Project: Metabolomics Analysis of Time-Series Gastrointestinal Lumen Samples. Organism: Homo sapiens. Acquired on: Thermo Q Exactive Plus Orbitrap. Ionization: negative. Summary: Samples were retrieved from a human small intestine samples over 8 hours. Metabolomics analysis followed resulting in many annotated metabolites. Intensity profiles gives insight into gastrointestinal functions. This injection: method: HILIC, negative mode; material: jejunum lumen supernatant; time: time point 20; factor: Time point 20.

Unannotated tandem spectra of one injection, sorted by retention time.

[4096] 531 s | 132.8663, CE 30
{"peaks": [[62.5506,3],[66.9785,2],[78.8233,2],[95.4865,2],[112.6998,2],[132.8662,100]]}

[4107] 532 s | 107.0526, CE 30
{"peaks": [[73.0139,35],[75.0295,100],[107.0526,40]]}

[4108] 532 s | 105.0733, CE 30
{"peaks": [[86.9571,5],[88.1090,5],[105.0733,100]]}

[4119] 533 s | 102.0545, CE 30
{"peaks": [[59.1758,10],[72.4150,9],[78.4943,9],[80.4462,9],[102.0543,100]]}

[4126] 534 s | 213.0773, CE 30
{"peaks": [[63.9608,5],[64.9687,13],[80.9168,2],[147.0997,6],[149.1153,11],[213.0771,100]]}

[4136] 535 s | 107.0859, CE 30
{"peaks": [[73.0139,18],[75.0293,72],[94.0571,18],[107.0859,100]]}

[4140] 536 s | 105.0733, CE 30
{"peaks": [[52.9456,9],[105.0733,100]]}

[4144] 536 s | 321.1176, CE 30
{"peaks": [[105.0734,4],[113.8883,2],[130.0464,4],[131.0528,4],[146.1339,2],[149.0632,100],[164.0188,2],[164.0379,2],[171.0453,24],[204.0065,2],[204.1679,2],[210.1256,2],[321.1187,4]]}

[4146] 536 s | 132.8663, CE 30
{"peaks": [[90.0569,3],[91.0648,2],[109.0161,2],[132.8661,100]]}

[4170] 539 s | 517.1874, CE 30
{"peaks": [[74.0234,4],[88.0390,6],[131.0447,24],[131.0816,7],[145.0604,38],[174.0878,5],[175.0711,100],[197.9762,2],[197.9976,4]]}

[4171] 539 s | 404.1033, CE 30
{"peaks": [[61.9868,100]]}

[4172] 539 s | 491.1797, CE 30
{"peaks": [[105.0732,16],[130.0464,4],[131.0529,12],[149.0633,100]]}

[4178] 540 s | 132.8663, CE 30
{"peaks": [[61.7992,2],[81.4348,3],[83.2947,2],[83.4596,2],[83.7595,2],[130.2914,3],[132.8664,100]]}

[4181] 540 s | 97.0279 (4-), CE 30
{"peaks": [[56.4916,20],[60.4865,19],[67.2381,22],[69.0330,100],[78.9573,34],[85.4955,20],[88.2697,18],[97.0279,81],[107.9618,21],[116.8360,20],[133.6637,18],[280.3904,23],[287.9530,18],[319.4762,23]]}

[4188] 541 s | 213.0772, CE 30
{"peaks": [[63.9609,4],[64.9687,10],[147.0993,4],[149.1156,8],[197.9898,1],[213.0771,100]]}

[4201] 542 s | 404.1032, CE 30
{"peaks": [[61.9868,100],[197.9741,6]]}

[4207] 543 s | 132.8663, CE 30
{"peaks": [[64.1375,2],[77.2961,3],[87.9333,2],[91.1517,2],[132.8663,100]]}

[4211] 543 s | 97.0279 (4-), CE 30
{"peaks": [[69.0329,77],[71.0030,13],[78.6351,13],[78.9575,32],[82.7465,13],[97.0278,100],[118.0140,15],[150.6299,15],[198.3322,72],[283.3955,13],[304.2096,16],[387.7705,17]]}

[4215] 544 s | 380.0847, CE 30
{"peaks": [[52.3830,77],[67.7458,95],[79.4468,78],[162.0478,100]]}

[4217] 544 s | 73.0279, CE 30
{"peaks": [[69.9075,100]]}

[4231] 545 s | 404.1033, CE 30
{"peaks": [[61.9868,100],[197.5485,4]]}

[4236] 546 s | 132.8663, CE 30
{"peaks": [[56.9808,2],[76.9842,2],[120.9105,2],[132.8663,100]]}

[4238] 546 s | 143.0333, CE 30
{"peaks": [[58.5378,100],[66.6490,77],[97.0286,85],[98.4982,77],[135.6319,80]]}

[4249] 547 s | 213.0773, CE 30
{"peaks": [[51.0383,1],[56.0405,1],[63.9608,5],[64.9687,12],[75.0427,1],[142.0036,2],[147.0999,3],[149.1157,9],[152.8756,1],[213.0772,100]]}

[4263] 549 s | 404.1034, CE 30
{"peaks": [[61.9868,100],[85.8472,2]]}

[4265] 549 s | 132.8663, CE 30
{"peaks": [[53.3741,2],[53.8373,3],[73.9845,2],[78.2643,2],[114.5994,2],[124.1075,2],[132.8663,100]]}

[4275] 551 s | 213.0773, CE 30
{"peaks": [[63.9609,5],[64.9686,13],[93.0527,2],[142.0019,2],[149.1152,8],[166.0597,1],[168.8099,1],[197.9899,2],[213.0769,100]]}

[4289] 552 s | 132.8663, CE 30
{"peaks": [[57.9602,2],[61.4384,2],[105.7564,2],[132.8662,100]]}

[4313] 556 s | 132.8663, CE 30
{"peaks": [[50.2367,2],[58.7696,2],[62.5476,2],[66.0363,2],[69.1669,2],[119.8259,2],[123.7391,2],[132.8662,100]]}

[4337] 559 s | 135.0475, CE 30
{"peaks": [[71.4864,10],[73.0246,15],[91.0578,100]]}

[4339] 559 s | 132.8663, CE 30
{"peaks": [[52.8533,3],[55.1481,2],[90.2851,2],[96.8580,2],[115.4295,2],[132.8662,100]]}

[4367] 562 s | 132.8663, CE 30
{"peaks": [[62.0351,2],[62.0727,2],[63.4950,2],[74.2546,2],[82.4853,3],[132.8663,100]]}

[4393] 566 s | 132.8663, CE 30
{"peaks": [[50.8099,3],[61.5048,2],[74.1535,2],[76.7825,2],[119.6982,2],[132.8663,100]]}

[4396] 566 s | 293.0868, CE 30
{"peaks": [[91.0578,9],[135.0475,100],[157.0293,14],[225.0169,8],[293.0857,5]]}

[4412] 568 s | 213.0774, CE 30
{"peaks": [[63.9608,3],[64.9686,12],[95.0433,1],[147.0997,2],[149.1150,10],[177.9028,2],[213.0771,100]]}

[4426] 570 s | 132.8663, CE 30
{"peaks": [[66.1178,3],[99.4383,3],[104.0824,3],[132.8663,100]]}

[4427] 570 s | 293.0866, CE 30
{"peaks": [[91.0578,8],[135.0475,100],[157.0295,14],[225.0174,10],[293.0856,3]]}

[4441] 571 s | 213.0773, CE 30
{"peaks": [[63.9608,6],[64.9687,14],[92.0487,1],[93.0525,2],[147.0992,5],[149.1152,8],[177.9019,2],[213.0769,100]]}

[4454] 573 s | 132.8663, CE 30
{"peaks": [[51.4370,2],[68.5074,3],[114.4199,2],[132.8663,100]]}

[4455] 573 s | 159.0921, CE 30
{"peaks": [[96.0628,10],[97.0694,8],[102.9877,2],[115.1021,10],[130.9825,4],[140.0526,14],[141.0593,8],[159.0921,100]]}

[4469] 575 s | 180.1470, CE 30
{"peaks": [[138.1249,100],[163.1203,5],[180.1470,11]]}

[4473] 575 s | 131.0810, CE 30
{"peaks": [[56.9883,3],[131.0811,100]]}

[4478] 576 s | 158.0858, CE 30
{"peaks": [[53.9688,2],[73.0138,4],[83.0559,3],[95.0568,13],[96.0632,14],[99.9245,3],[114.0959,13],[139.0471,9],[140.0530,9],[141.0586,3],[154.1866,2],[158.0858,100]]}

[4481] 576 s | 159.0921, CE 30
{"peaks": [[73.0138,2],[74.0201,2],[84.0632,2],[95.0567,3],[96.0631,12],[97.0694,10],[112.0802,3],[115.1021,10],[139.0470,2],[139.0687,2],[140.0530,13],[140.0745,3],[141.0592,10],[159.0921,100]]}

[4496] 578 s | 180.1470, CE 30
{"peaks": [[138.1250,100],[163.1203,4],[180.1469,13]]}

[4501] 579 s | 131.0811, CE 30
{"peaks": [[76.6150,5],[85.9333,5],[131.0811,100]]}

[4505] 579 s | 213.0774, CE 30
{"peaks": [[63.9610,2],[64.9689,12],[145.0966,41],[147.0996,3],[149.1154,11],[213.0770,100]]}

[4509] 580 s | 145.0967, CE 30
{"peaks": [[71.1401,1],[73.5742,1],[135.0742,2],[145.0967,100]]}

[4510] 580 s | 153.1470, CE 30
{"peaks": [[81.0444,1],[93.0442,5],[102.9304,1],[110.0707,1],[137.0341,8],[153.1469,100]]}

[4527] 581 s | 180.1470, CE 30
{"peaks": [[138.1250,100],[163.1206,3],[180.1470,8]]}

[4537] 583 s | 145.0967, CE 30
{"peaks": [[92.9650,2],[145.0967,100]]}

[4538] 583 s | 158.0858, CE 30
{"peaks": [[63.0159,2],[73.0138,2],[94.0506,2],[95.0566,9],[96.0630,10],[97.0691,2],[99.9242,3],[114.0957,12],[117.0798,2],[139.0466,14],[139.0685,3],[140.0523,13],[142.0809,2],[158.0858,100]]}

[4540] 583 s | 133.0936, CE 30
{"peaks": [[53.0614,6],[54.0002,6],[54.9487,6],[56.9393,6],[133.0935,100]]}

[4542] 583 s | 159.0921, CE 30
{"peaks": [[73.0138,2],[74.0200,2],[84.0630,2],[95.0567,2],[96.0631,12],[97.0693,10],[112.0800,3],[115.1022,10],[139.0463,2],[139.0690,2],[140.0529,12],[140.0740,3],[141.0592,11],[159.0920,100]]}

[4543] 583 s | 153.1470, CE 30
{"peaks": [[67.8905,2],[93.0444,10],[110.0701,3],[137.0346,12],[153.1470,100]]}

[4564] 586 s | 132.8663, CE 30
{"peaks": [[75.2186,3],[104.8886,2],[132.8663,100]]}

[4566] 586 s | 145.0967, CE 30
{"peaks": [[52.8175,10],[71.1903,12],[71.6379,14],[145.0967,100]]}

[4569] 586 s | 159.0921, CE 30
{"peaks": [[73.0137,2],[74.0201,2],[95.0566,3],[96.0630,12],[97.0695,9],[112.0802,3],[115.1023,8],[130.9818,2],[139.0468,2],[139.0690,1],[140.0529,12],[140.0752,3],[141.0591,11],[159.0921,100]]}

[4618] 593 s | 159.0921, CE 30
{"peaks": [[96.0633,15],[97.0695,9],[102.9872,3],[115.1026,8],[130.9817,16],[140.0533,10],[141.0598,9],[159.0920,100]]}

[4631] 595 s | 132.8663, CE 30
{"peaks": [[58.1382,2],[58.2960,2],[78.3563,3],[84.4112,3],[119.1498,2],[125.0561,3],[132.8662,100]]}
